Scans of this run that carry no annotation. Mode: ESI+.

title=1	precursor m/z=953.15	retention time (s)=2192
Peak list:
1. 675.01 : 1000
2. 673.98 : 455
3. 643.02 : 379
4. 615.14 : 280
5. 893.20 : 202
6. 616.05 : 141
7. 894.14 : 118

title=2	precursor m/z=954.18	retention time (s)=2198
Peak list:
1. 675.00 : 1000
2. 676.02 : 384
3. 643.06 : 311
4. 616.13 : 151
5. 644.05 : 150
6. 894.21 : 100
7. 674.03 : 94
8. 615.12 : 65
9. 617.04 : 61
10. 895.24 : 58

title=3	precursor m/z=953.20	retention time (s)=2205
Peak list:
1. 674.99 : 1000
2. 673.96 : 647
3. 615.15 : 438
4. 643.04 : 338
5. 893.25 : 269
6. 616.09 : 190
7. 894.24 : 171

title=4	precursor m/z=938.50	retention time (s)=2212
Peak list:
1. 660.01 : 1000
2. 601.15 : 844
3. 879.13 : 552
4. 627.88 : 289
5. 905.19 : 73
6. 659.31 : 65
7. 658.53 : 44
8. 555.15 : 43

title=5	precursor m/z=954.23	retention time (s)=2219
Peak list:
1. 675.04 : 1000
2. 676.04 : 342
3. 643.06 : 248
4. 894.09 : 163
5. 616.06 : 162
6. 643.98 : 117
7. 674.35 : 107
8. 617.13 : 69
9. 895.18 : 59
10. 615.05 : 56

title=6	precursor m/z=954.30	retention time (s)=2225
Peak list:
1. 675.01 : 1000
2. 675.97 : 433
3. 643.07 : 192
4. 894.15 : 151
5. 644.03 : 149
6. 616.13 : 131
7. 673.97 : 97
8. 615.11 : 74
9. 617.00 : 61
10. 895.26 : 45

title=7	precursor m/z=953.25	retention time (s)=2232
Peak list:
1. 674.97 : 1000
2. 673.98 : 906
3. 615.09 : 590
4. 643.03 : 484
5. 616.11 : 396
6. 893.20 : 339
7. 894.27 : 187
8. 673.18 : 88
9. 629.17 : 59
10. 920.12 : 48

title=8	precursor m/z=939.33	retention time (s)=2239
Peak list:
1. 659.96 : 1000
2. 601.15 : 680
3. 879.20 : 562
4. 661.03 : 501
5. 602.16 : 343
6. 880.21 : 269
7. 627.98 : 182
8. 939.52 : 141
9. 629.07 : 118
10. 574.19 : 66
11. 852.20 : 52
12. 627.08 : 43
13. 906.62 : 40

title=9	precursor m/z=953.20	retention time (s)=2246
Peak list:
1. 675.01 : 1000
2. 674.03 : 645
3. 615.09 : 472
4. 893.23 : 264
5. 616.10 : 198
6. 643.03 : 191
7. 894.16 : 104
8. 673.16 : 66

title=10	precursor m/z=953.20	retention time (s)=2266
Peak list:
1. 674.96 : 1000
2. 673.99 : 857
3. 615.09 : 545
4. 616.06 : 252
5. 893.21 : 243
6. 894.17 : 208
7. 643.03 : 191
8. 628.73 : 55
9. 953.24 : 41

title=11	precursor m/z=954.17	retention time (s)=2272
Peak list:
1. 674.99 : 1000
2. 675.96 : 434
3. 643.05 : 244
4. 616.06 : 177
5. 673.99 : 158
6. 894.16 : 102
7. 644.07 : 99
8. 615.23 : 70
9. 617.14 : 68
10. 895.22 : 57

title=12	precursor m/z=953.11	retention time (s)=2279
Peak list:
1. 673.97 : 1000
2. 675.03 : 966
3. 615.10 : 573
4. 893.22 : 384
5. 616.02 : 278
6. 643.07 : 233
7. 894.14 : 187
8. 920.08 : 49
9. 629.03 : 48
10. 672.86 : 42

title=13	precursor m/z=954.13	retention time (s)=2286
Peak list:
1. 675.00 : 1000
2. 676.00 : 479
3. 616.12 : 268
4. 894.17 : 170
5. 643.05 : 135
6. 895.21 : 87
7. 617.07 : 86
8. 644.10 : 85
9. 615.09 : 79
10. 673.95 : 73
11. 954.29 : 64

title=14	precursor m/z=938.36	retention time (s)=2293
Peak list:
1. 659.99 : 1000
2. 601.13 : 706
3. 879.18 : 689
4. 905.65 : 326
5. 628.07 : 297
6. 904.87 : 194
7. 938.39 : 121
8. 555.18 : 57
9. 589.99 : 49

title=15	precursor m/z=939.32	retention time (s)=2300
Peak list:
1. 659.92 : 1000
2. 601.16 : 435
3. 660.99 : 417
4. 879.17 : 345
5. 602.17 : 244
6. 880.25 : 214
7. 939.63 : 144
8. 627.83 : 135
9. 906.15 : 117
10. 629.05 : 115
11. 627.23 : 46
12. 556.07 : 44

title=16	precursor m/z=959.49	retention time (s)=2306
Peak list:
1. 959.89 : 1000
2. 681.00 : 363
3. 680.11 : 301
4. 957.49 : 218
5. 647.99 : 202
6. 650.06 : 184
7. 808.10 : 90
8. 593.25 : 87
9. 671.18 : 67

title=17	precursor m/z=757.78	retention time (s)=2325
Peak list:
1. 298.54 : 1000
2. 358.33 : 582
3. 428.79 : 533
4. 282.57 : 392
5. 502.53 : 341
6. 280.97 : 338
7. 321.41 : 332
8. 381.15 : 279
9. 414.70 : 220
10. 367.53 : 215
11. 325.19 : 175
12. 344.82 : 160
13. 320.22 : 118
14. 297.86 : 108
15. 305.63 : 100
16. 266.67 : 86
17. 327.55 : 83
18. 289.70 : 81

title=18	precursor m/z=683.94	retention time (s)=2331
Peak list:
1. 428.61 : 1000
2. 358.53 : 460
3. 381.22 : 172
4. 354.91 : 123
5. 222.99 : 116
6. 340.85 : 98
7. 325.09 : 89
8. 357.70 : 56
9. 207.14 : 54
10. 284.56 : 45
11. 224.55 : 41

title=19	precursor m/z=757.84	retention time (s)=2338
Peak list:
1. 298.57 : 1000
2. 502.79 : 794
3. 428.75 : 374
4. 280.91 : 324
5. 358.26 : 219
6. 414.59 : 201
7. 381.38 : 186
8. 321.68 : 168
9. 284.63 : 120
10. 266.95 : 113
11. 325.14 : 100
12. 327.17 : 94
13. 282.53 : 84
14. 248.80 : 83
15. 757.75 : 52
16. 354.80 : 44

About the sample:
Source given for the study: six distinct collections of cyanobacteria
MS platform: LCQ Classic
Preparation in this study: Cyanobacterial extracts fractionated into nine fractions by polarity; LC-MS/MS on an LCQ Classic.
Sample: fraction: D
Study: Molecular networking as a dereplication strategy-Figure 3
